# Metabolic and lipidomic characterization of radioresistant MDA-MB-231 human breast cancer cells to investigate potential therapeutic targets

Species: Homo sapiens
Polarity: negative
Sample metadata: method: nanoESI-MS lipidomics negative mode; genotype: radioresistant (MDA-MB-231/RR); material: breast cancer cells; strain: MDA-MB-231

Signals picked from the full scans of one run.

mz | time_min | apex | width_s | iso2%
576.9 | 0.86 | 3.6e3 | 4 | -
1052.4 | 0.87 | 2.5e3 | 3 | -
718.6 | 0.87 | 5.1e3 | 4 | -
558.2 | 0.87 | 4.8e3 | 4 | -
758.1 | 0.87 | 4.5e3 | 12 | -
719.6 | 0.87 | 4.1e3 | 4 | -
1040.5 | 0.87 | 3.8e3 | 6 | -
1040.6 | 0.87 | 3.8e3 | 3 | -
508.6 | 0.87 | 3.5e3 | 3 | -
591.0 | 0.87 | 3.4e3 | 6 | -
747.6 | 0.87 | 6.7e3 | 2 | -
551.2 | 0.87 | 3.8e3 | 6 | -
722.5 | 0.87 | 3.2e3 | 3 | -
640.3 | 0.87 | 2.6e3 | 1 | -
600.2 | 0.87 | 2.6e3 | 3 | -
809.4 | 0.87 | 4.0e3 | 4 | -
567.4 | 0.87 | 3.9e3 | 3 | -
1065.6 | 0.87 | 3.7e3 | 6 | -
1061.5 | 0.87 | 3.4e3 | 6 | -
605.3 | 0.87 | 2.8e3 | 1 | -
836.2 | 0.87 | 2.8e3 | 2 | -
1085.4 | 0.87 | 2.7e3 | 9 | -
744.6 | 0.87 | 2.6e3 | 4 | -
831.3 | 0.87 | 4.1e3 | 7 | -
549.2 | 0.87 | 3.2e3 | 13 | -
844.4 | 0.87 | 3.0e3 | 9 | -
549.5 | 0.87 | 3.0e3 | 6 | -
576.4 | 0.87 | 2.6e3 | 1 | -
835.5 | 0.88 | 5.1e3 | 9 | -
806.5 | 0.88 | 4.7e3 | 8 | -
632.9 | 0.88 | 4.4e3 | 2 | -
577.5 | 0.88 | 3.4e3 | 3 | -
1039.2 | 0.88 | 3.4e3 | 9 | -
764.5 | 0.88 | 3.0e3 | 4 | -
1041.5 | 0.88 | 3.0e3 | 10 | -
623.1 | 0.88 | 2.5e3 | 3 | -
612.1 | 0.88 | 6.6e3 | 8 | -
592.3 | 0.88 | 4.2e3 | 5 | -
630.7 | 0.88 | 3.9e3 | 12 | -
589.3 | 0.88 | 3.3e3 | 5 | -
581.4 | 0.88 | 3.0e3 | 6 | -
615.4 | 0.88 | 3.0e3 | 3 | -
624.3 | 0.88 | 2.7e3 | 1 | -
790.0 | 0.88 | 2.6e3 | 1 | -
887.6 | 0.88 | 5.1e3 | 3 | -
566.7 | 0.88 | 3.8e3 | 1 | -
1039.5 | 0.88 | 3.1e3 | 6 | -
556.3 | 0.88 | 2.9e3 | 2 | -
580.8 | 0.88 | 2.7e3 | 2 | -
511.9 | 0.88 | 2.6e3 | 4 | -
578.4 | 0.88 | 4.4e3 | 1 | -
578.9 | 0.88 | 4.0e3 | 5 | -
616.4 | 0.88 | 3.9e3 | 2 | -
623.6 | 0.88 | 2.5e3 | 12 | -
818.4 | 0.88 | 5.1e3 | 7 | -
560.5 | 0.88 | 4.1e3 | 2 | -
550.2 | 0.88 | 3.8e3 | 4 | -
746.5 | 0.88 | 2.9e3 | 4 | -
757.6 | 0.88 | 2.9e3 | 7 | -
558.4 | 0.89 | 5.6e3 | 3 | -
568.2 | 0.89 | 5.1e3 | 3 | -
614.9 | 0.89 | 3.5e3 | 2 | -
836.4 | 0.89 | 3.5e3 | 7 | -
600.0 | 0.89 | 3.4e3 | 10 | -
861.5 | 0.89 | 3.3e3 | 4 | -
512.2 | 0.89 | 3.1e3 | 11 | -
750.6 | 0.89 | 4.2e3 | 7 | -
776.4 | 0.89 | 3.3e3 | 2 | -
581.5 | 0.89 | 3.3e3 | 8 | -
510.6 | 0.89 | 3.3e3 | 6 | -
604.8 | 0.89 | 2.6e3 | 12 | -
567.1 | 0.89 | 5.4e3 | 6 | -
575.9 | 0.89 | 4.1e3 | 6 | -
836.5 | 0.89 | 3.9e3 | 10 | -
774.5 | 0.89 | 3.3e3 | 12 | -
1060.1 | 0.89 | 3.0e3 | 4 | -
634.7 | 0.89 | 2.8e3 | 11 | -
593.6 | 0.89 | 3.8e3 | 2 | -
1038.5 | 0.89 | 3.4e3 | 14 | -
604.3 | 0.89 | 2.9e3 | 5 | -
540.2 | 0.89 | 2.8e3 | 7 | -
838.4 | 0.89 | 2.6e3 | 8 | -
804.5 | 0.89 | 2.5e3 | 8 | -
588.0 | 0.90 | 6.1e3 | 6 | -
598.4 | 0.90 | 2.9e3 | 4 | -
1060.6 | 0.90 | 2.7e3 | 7 | -
569.1 | 0.90 | 2.6e3 | 5 | -
1084.5 | 0.90 | 2.5e3 | 9 | -
833.6 | 0.90 | 3.9e3 | 11 | -
861.6 | 0.90 | 3.0e3 | 4 | -
783.2 | 0.90 | 2.6e3 | 5 | -
559.3 | 0.90 | 6.2e3 | 1 | -
590.2 | 0.90 | 5.2e3 | 11 | -
640.0 | 0.90 | 3.4e3 | 12 | -
1063.4 | 0.90 | 2.8e3 | 8 | -
744.5 | 0.90 | 2.7e3 | 3 | -
575.5 | 0.90 | 2.5e3 | 6 | -
560.0 | 0.90 | 4.3e3 | 7 | -
745.6 | 0.90 | 3.6e3 | 13 | -
551.4 | 0.90 | 3.3e3 | 4 | -
